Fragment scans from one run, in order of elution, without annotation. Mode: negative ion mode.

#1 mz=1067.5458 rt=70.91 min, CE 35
[457.356, 56];[553.522, 34];[583.622, 89];[635.554, 437];[651.583, 228];[663.472, 52];[707.324, 355];[717.452, 69];[723.532, 80];[725.589, 37];[733.590, 320];[741.540, 332];[879.554, 566];[897.307, 29];[905.547, 84];[921.501, 174];[923.508, 38];[941.609, 114];[967.650, 885];[1005.493, 59];[1025.719, 114];[1049.389, 999]

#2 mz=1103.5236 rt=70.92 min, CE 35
[916.372, 70];[923.015, 23];[941.314, 28];[1003.503, 26];[1011.388, 53];[1058.870, 59];[1067.556, 999];[1068.182, 26];[1086.110, 83]

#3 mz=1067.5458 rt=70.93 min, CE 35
[583.616, 109];[635.545, 368];[636.600, 122];[651.518, 228];[652.436, 94];[707.359, 350];[708.390, 121];[723.441, 180];[733.461, 270];[734.583, 166];[741.437, 277];[742.560, 107];[879.439, 579];[880.536, 264];[921.503, 124];[941.517, 173];[942.590, 86];[967.517, 689];[968.611, 370];[1005.394, 82];[1049.396, 999];[1050.521, 404]

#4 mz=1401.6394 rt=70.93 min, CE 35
[985.700, 680];[1247.628, 999]

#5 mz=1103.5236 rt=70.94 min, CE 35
[807.780, 35];[888.493, 39];[905.521, 30];[972.643, 78];[973.775, 127];[1042.785, 37];[1067.499, 999];[1068.584, 800]

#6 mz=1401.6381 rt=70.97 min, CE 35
[1173.509, 999];[1277.817, 654]

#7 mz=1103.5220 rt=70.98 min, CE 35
[973.532, 107];[1012.232, 153];[1029.766, 94];[1067.507, 999];[1068.112, 100]

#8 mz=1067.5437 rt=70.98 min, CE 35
[583.499, 142];[635.507, 404];[636.579, 160];[651.535, 346];[652.670, 136];[707.394, 309];[708.406, 158];[723.389, 201];[733.447, 284];[734.414, 98];[741.466, 448];[742.473, 199];[879.532, 615];[880.514, 247];[921.486, 177];[941.570, 147];[942.577, 87];[967.553, 941];[968.634, 597];[1005.320, 92];[1049.519, 999];[1050.472, 531]

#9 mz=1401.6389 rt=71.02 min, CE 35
[1221.510, 999];[1247.458, 593]

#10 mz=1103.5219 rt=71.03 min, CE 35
[807.833, 50];[940.466, 36];[974.688, 96];[975.646, 60];[990.480, 21];[1041.506, 29];[1067.614, 999];[1068.365, 637];[1086.404, 30]

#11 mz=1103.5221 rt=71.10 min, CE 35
[1043.483, 22];[1067.566, 999];[1068.606, 102]

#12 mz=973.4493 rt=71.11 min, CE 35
[541.229, 180];[569.025, 49];[580.315, 39];[679.130, 48];[737.233, 69];[795.432, 190];[819.200, 22];[861.280, 70];[898.720, 54];[909.482, 582];[910.625, 999];[913.677, 83];[923.541, 58];[935.263, 74];[939.601, 132];[941.523, 32]

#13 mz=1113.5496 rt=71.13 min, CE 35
[742.572, 929];[753.419, 692];[789.577, 166];[939.124, 424];[999.642, 999];[1029.604, 413];[1039.532, 474];[1053.350, 272];[1055.691, 264];[1075.660, 242];[1077.275, 807];[1083.954, 979]

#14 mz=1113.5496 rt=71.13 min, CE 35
[992.876, 567];[1051.415, 999];[1054.710, 795];[1074.862, 843];[1076.213, 517];[1078.483, 160];[1096.534, 887]

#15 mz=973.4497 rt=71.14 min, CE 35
[427.525, 33];[646.249, 27];[798.579, 22];[812.692, 163];[861.462, 53];[887.890, 31];[909.353, 234];[910.486, 999];[911.147, 31];[913.355, 81];[914.433, 25];[939.667, 26]

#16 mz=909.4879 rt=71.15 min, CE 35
[408.424, 60];[435.405, 246];[453.254, 79];[455.433, 605];[456.522, 208];[523.465, 322];[524.502, 96];[551.472, 95];[569.212, 61];[595.511, 136];[613.444, 745];[614.559, 390];[701.480, 263];[702.463, 202];[719.392, 95];[763.520, 144];[764.742, 97];[847.446, 440];[848.478, 252];[849.636, 61];[891.471, 999];[892.527, 559]

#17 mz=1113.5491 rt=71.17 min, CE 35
[529.101, 292];[862.741, 121];[892.261, 76];[905.651, 235];[915.882, 305];[951.260, 87];[1009.934, 262];[1035.353, 200];[1053.596, 999];[1069.648, 221];[1075.764, 139];[1077.052, 216];[1077.669, 904]

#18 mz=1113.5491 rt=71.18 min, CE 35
[952.402, 111];[965.971, 160];[1026.765, 287];[1028.150, 186];[1028.823, 52];[1035.603, 204];[1053.684, 128];[1054.836, 363];[1070.422, 283];[1076.782, 267];[1078.648, 999]

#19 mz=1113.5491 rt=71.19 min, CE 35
[553.990, 182];[649.267, 218];[795.703, 237];[831.268, 144];[882.152, 571];[967.178, 208];[1016.732, 999];[1035.261, 109];[1054.896, 223];[1071.525, 148];[1079.548, 263]

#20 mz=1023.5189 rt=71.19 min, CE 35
[421.193, 43];[437.406, 46];[457.340, 138];[551.598, 32];[583.578, 151];[607.564, 27];[641.409, 27];[651.536, 481];[679.651, 35];[703.386, 153];[721.487, 52];[723.433, 211];[741.483, 523];[835.435, 105];[873.660, 48];[891.491, 469];[897.696, 175];[920.538, 26];[923.549, 999];[961.313, 46];[981.369, 90];[1005.463, 561]

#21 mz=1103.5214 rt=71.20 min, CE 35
[311.039, 95];[391.210, 29];[414.292, 47];[690.152, 31];[737.333, 48];[779.465, 621];[791.357, 24];[797.568, 63];[893.647, 131];[959.538, 127];[972.700, 51];[979.395, 80];[981.881, 27];[1024.562, 89];[1037.003, 67];[1059.443, 208];[1067.525, 993];[1068.647, 999];[1069.463, 110];[1085.943, 155];[1086.768, 71]

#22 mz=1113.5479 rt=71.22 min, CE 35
[883.531, 60];[939.905, 49];[943.488, 80];[999.612, 100];[1053.386, 999];[1071.572, 239];[1077.254, 930]

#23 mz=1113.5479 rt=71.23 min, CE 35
[699.631, 142];[844.548, 808];[933.722, 529];[948.747, 268];[992.554, 553];[1028.204, 794];[1034.578, 615];[1036.145, 476];[1054.651, 329];[1068.743, 847];[1076.532, 999];[1078.369, 572]

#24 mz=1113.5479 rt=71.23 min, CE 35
[597.678, 195];[812.195, 111];[865.421, 121];[941.673, 141];[1016.510, 272];[1024.274, 236];[1029.464, 191];[1030.427, 587];[1031.936, 165];[1054.419, 999];[1055.361, 336];[1057.746, 441];[1069.440, 91];[1071.273, 175];[1077.581, 966];[1097.408, 111]

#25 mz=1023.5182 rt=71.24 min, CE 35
[457.445, 139];[551.299, 56];[563.499, 81];[583.511, 189];[625.576, 68];[651.481, 635];[679.658, 101];[697.471, 73];[703.499, 198];[721.590, 63];[723.289, 309];[741.507, 686];[835.273, 114];[847.564, 71];[873.368, 79];[879.720, 34];[891.544, 529];[897.561, 109];[923.596, 999];[924.600, 70];[981.567, 100];[1005.499, 841]

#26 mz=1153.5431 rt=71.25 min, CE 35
[1067.495, 356];[1068.861, 999]

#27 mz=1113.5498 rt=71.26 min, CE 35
[736.602, 192];[934.359, 81];[940.152, 132];[997.795, 121];[1041.798, 121];[1056.048, 101];[1071.242, 895];[1073.943, 112];[1077.500, 999]

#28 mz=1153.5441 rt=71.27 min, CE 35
[417.235, 64];[922.659, 27];[1037.708, 62];[1049.304, 115];[1067.690, 565];[1068.600, 999];[1090.924, 69];[1106.749, 128];[1107.353, 90];[1109.783, 320];[1111.611, 44];[1134.490, 60];[1135.980, 53]

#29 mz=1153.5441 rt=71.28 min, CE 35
[1068.322, 81];[1069.459, 43];[1107.446, 37];[1109.522, 999]

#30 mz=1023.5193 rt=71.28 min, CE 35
[421.235, 43];[457.382, 61];[551.406, 33];[554.247, 37];[563.518, 87];[571.195, 37];[583.629, 116];[651.486, 514];[679.818, 38];[703.405, 197];[721.618, 39];[723.370, 230];[741.551, 563];[829.647, 30];[835.343, 72];[879.787, 36];[891.538, 274];[897.458, 111];[923.548, 999];[945.115, 21];[981.620, 79];[1005.404, 502]

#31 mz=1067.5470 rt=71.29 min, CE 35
[457.486, 36];[563.352, 51];[583.428, 78];[635.556, 42];[651.515, 368];[653.549, 21];[679.354, 31];[707.265, 45];[723.392, 181];[733.516, 188];[741.513, 316];[759.410, 74];[859.349, 127];[877.505, 61];[879.469, 326];[921.386, 205];[941.561, 78];[967.566, 925];[1005.407, 116];[1025.527, 83];[1049.514, 999]

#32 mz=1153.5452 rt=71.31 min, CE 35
[430.338, 36];[881.706, 42];[944.624, 47];[1067.696, 569];[1068.511, 999];[1091.524, 89];[1106.568, 134];[1108.465, 93];[1109.406, 221];[1115.809, 150]

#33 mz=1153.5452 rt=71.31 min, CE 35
[1068.864, 30];[1109.477, 999]

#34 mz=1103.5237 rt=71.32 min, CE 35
[532.117, 23];[782.773, 69];[953.739, 23];[956.778, 33];[964.551, 43];[1066.860, 93];[1067.590, 999];[1071.427, 167]

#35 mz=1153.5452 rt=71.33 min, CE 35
[1110.486, 999];[1111.327, 44];[1118.579, 28]

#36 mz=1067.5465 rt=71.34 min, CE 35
[437.397, 41];[457.354, 140];[465.431, 35];[551.609, 56];[563.554, 99];[583.604, 187];[651.509, 425];[707.386, 26];[723.359, 170];[733.538, 140];[741.462, 384];[751.574, 75];[859.523, 73];[877.434, 50];[879.525, 378];[903.463, 60];[921.482, 354];[941.539, 89];[967.563, 947];[1005.616, 92];[1025.430, 128];[1049.572, 999]

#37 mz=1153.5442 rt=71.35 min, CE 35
[1068.446, 48];[1069.396, 24];[1109.537, 999]

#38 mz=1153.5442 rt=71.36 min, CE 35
[1006.292, 25];[1069.539, 81];[1110.478, 999];[1111.360, 85]

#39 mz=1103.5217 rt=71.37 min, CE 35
[594.227, 32];[715.495, 109];[988.381, 29];[1059.269, 57];[1061.585, 26];[1067.598, 999]

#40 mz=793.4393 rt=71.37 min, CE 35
[254.940, 31];[337.255, 24];[391.373, 34];[407.499, 270];[435.436, 128];[453.469, 23];[455.498, 434];[467.370, 44];[523.555, 195];[533.510, 32];[551.567, 117];[569.353, 34];[595.034, 23];[613.555, 999];[630.959, 21];[631.592, 213];[633.437, 40];[634.507, 32];[635.675, 35];[731.535, 32];[774.471, 58];[775.773, 24]

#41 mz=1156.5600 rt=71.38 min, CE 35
[911.817, 54];[1006.064, 348];[1067.589, 28];[1094.836, 62];[1111.171, 400];[1111.779, 999];[1120.649, 523]

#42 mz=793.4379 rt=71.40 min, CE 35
[256.864, 27];[337.157, 37];[407.388, 266];[423.496, 64];[435.446, 271];[455.468, 400];[465.286, 20];[467.317, 31];[477.478, 22];[495.545, 62];[505.699, 36];[523.511, 194];[551.441, 55];[569.402, 25];[595.266, 33];[613.448, 999];[631.533, 100];[719.444, 24];[774.536, 39];[775.795, 50]

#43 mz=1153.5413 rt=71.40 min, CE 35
[1040.289, 22];[1068.683, 35];[1069.850, 85];[1110.628, 999];[1118.752, 25];[1119.388, 36];[1133.055, 22]

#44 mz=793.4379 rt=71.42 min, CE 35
[279.089, 51];[319.198, 53];[337.077, 37];[375.409, 41];[407.418, 247];[408.456, 103];[423.708, 40];[435.431, 186];[453.494, 46];[455.399, 481];[456.386, 189];[478.717, 49];[497.553, 57];[523.477, 188];[524.496, 108];[551.550, 101];[552.497, 31];[613.501, 999];[614.538, 342];[631.416, 197];[749.584, 48];[775.518, 30]

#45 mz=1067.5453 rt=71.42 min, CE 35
[465.219, 61];[563.484, 94];[581.297, 30];[583.369, 235];[603.611, 20];[633.406, 20];[651.587, 340];[723.359, 174];[733.569, 177];[741.515, 448];[859.542, 183];[879.588, 262];[903.489, 21];[921.500, 186];[941.683, 67];[949.688, 21];[967.596, 861];[1005.492, 67];[1025.546, 108];[1049.473, 999]

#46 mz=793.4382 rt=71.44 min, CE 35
[337.225, 28];[375.370, 22];[435.411, 194];[455.477, 544];[465.429, 20];[477.395, 27];[505.536, 26];[507.458, 21];[523.635, 275];[525.616, 24];[551.418, 82];[613.419, 999];[617.716, 21];[631.508, 65];[749.412, 35];[773.365, 21];[774.494, 40];[775.734, 32]

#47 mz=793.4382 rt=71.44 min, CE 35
[391.370, 28];[407.428, 190];[408.363, 98];[435.449, 163];[436.327, 50];[454.833, 49];[455.449, 376];[456.550, 93];[478.211, 47];[497.348, 35];[523.489, 243];[524.436, 47];[533.526, 29];[551.516, 50];[569.446, 34];[595.490, 55];[596.351, 31];[613.399, 999];[614.457, 392];[631.376, 102];[632.516, 29];[731.446, 39]

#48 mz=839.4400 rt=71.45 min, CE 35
[449.251, 28];[456.845, 25];[616.834, 97];[617.669, 46];[734.344, 232];[735.404, 51];[746.404, 23];[751.225, 37];[752.583, 63];[755.403, 23];[778.658, 225];[779.348, 89];[796.436, 999];[797.511, 390];[808.094, 24];[821.390, 25]

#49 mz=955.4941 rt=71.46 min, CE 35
[377.465, 451];[423.451, 321];[451.546, 143];[481.199, 162];[501.304, 342];[628.646, 322];[793.485, 205];[795.658, 288];[797.413, 334];[809.637, 242];[839.698, 194];[867.226, 207];[893.516, 342];[895.412, 999];[897.740, 220];[909.542, 324];[911.511, 534];[917.623, 924];[919.421, 154];[923.741, 372];[925.339, 300];[937.346, 944]

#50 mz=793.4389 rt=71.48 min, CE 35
[337.181, 34];[391.370, 36];[407.445, 293];[435.442, 465];[455.406, 574];[465.691, 30];[478.310, 34];[495.531, 90];[523.507, 224];[524.612, 67];[551.355, 116];[552.413, 60];[569.477, 49];[587.502, 42];[595.247, 97];[613.458, 999];[614.403, 636];[615.030, 30];[631.392, 198];[632.409, 39];[731.582, 98];[749.549, 104]

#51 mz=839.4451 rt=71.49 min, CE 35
[240.990, 35];[319.119, 26];[457.765, 26];[458.408, 41];[526.405, 50];[547.407, 35];[554.128, 70];[615.475, 63];[616.740, 136];[617.596, 25];[701.298, 32];[734.490, 111];[735.482, 134];[741.544, 60];[778.343, 216];[779.160, 110];[779.870, 76];[788.621, 46];[795.879, 134];[796.529, 999];[797.481, 383];[821.439, 25]

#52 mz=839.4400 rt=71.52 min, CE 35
[406.391, 26];[422.353, 57];[437.403, 111];[451.397, 30];[524.558, 119];[553.266, 49];[616.440, 149];[628.381, 56];[731.115, 201];[733.632, 23];[734.639, 429];[735.715, 188];[765.712, 47];[778.697, 183];[779.560, 199];[796.556, 999];[797.674, 339]

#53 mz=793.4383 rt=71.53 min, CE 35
[319.033, 57];[321.298, 69];[392.088, 82];[393.359, 53];[407.500, 187];[408.271, 70];[409.389, 152];[435.706, 168];[437.515, 175];[455.503, 206];[456.386, 342];[457.171, 167];[466.213, 48];[524.569, 116];[525.534, 123];[613.473, 190];[614.521, 999];[615.431, 612];[633.003, 63];[732.341, 68];[733.398, 51];[751.390, 86]

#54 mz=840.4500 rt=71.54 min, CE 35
[316.163, 159];[329.283, 159];[438.183, 362];[496.116, 353];[555.609, 574];[618.244, 348];[682.509, 411];[734.371, 804];[752.565, 680];[779.617, 333];[782.276, 295];[794.492, 999];[796.276, 892];[797.566, 584];[798.711, 274];[803.719, 900]

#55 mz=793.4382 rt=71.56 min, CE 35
[391.454, 81];[409.401, 94];[424.257, 66];[435.401, 160];[437.513, 95];[456.465, 369];[457.455, 235];[496.278, 67];[524.514, 113];[525.464, 69];[552.342, 111];[553.331, 76];[569.441, 86];[596.289, 89];[613.495, 199];[614.513, 999];[615.545, 409];[631.366, 71];[632.450, 95];[633.420, 75];[732.558, 49];[750.383, 104]

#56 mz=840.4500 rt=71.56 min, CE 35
[283.221, 401];[461.218, 171];[468.187, 999];[482.094, 746];[542.415, 203];[617.696, 157];[662.374, 447];[735.569, 780];[736.421, 279];[752.220, 156];[780.401, 219];[797.498, 172];[798.746, 190]

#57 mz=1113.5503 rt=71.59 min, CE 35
[724.186, 215];[913.951, 321];[941.638, 290];[967.572, 247];[1008.069, 148];[1053.521, 493];[1070.559, 999];[1095.721, 400]

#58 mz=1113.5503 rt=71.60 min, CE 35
[744.329, 534];[1052.938, 349];[1053.849, 926];[1054.643, 493];[1078.077, 999]

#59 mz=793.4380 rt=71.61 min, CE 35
[323.369, 77];[407.348, 103];[408.389, 212];[409.416, 120];[435.455, 133];[437.433, 73];[454.315, 57];[455.414, 172];[456.430, 376];[523.569, 80];[524.550, 143];[534.427, 54];[552.461, 136];[569.751, 61];[597.383, 60];[613.602, 309];[614.518, 999];[615.484, 460];[632.481, 100];[633.395, 65];[750.337, 76];[776.501, 58]

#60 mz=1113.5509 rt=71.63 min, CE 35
[741.631, 414];[764.166, 241];[1052.181, 199];[1053.661, 999];[1070.759, 425];[1093.834, 508]

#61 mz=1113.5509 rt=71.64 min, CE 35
[815.428, 100];[959.438, 108];[1002.935, 248];[1013.797, 85];[1053.610, 198];[1054.698, 999];[1095.377, 92]

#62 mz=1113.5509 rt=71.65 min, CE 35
[699.530, 774];[943.835, 193];[1016.480, 559];[1054.588, 511];[1055.643, 999];[1079.476, 346];[1083.574, 702]

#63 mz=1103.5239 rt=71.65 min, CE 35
[734.056, 26];[808.369, 82];[837.394, 33];[957.926, 27];[1039.092, 89];[1067.495, 999];[1085.629, 49]

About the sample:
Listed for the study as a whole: food metagenome, blank sample
MS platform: LTQ-FT (Thermo Fisher Scientific)
Run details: food: Tofu; organism: food metagenome
Data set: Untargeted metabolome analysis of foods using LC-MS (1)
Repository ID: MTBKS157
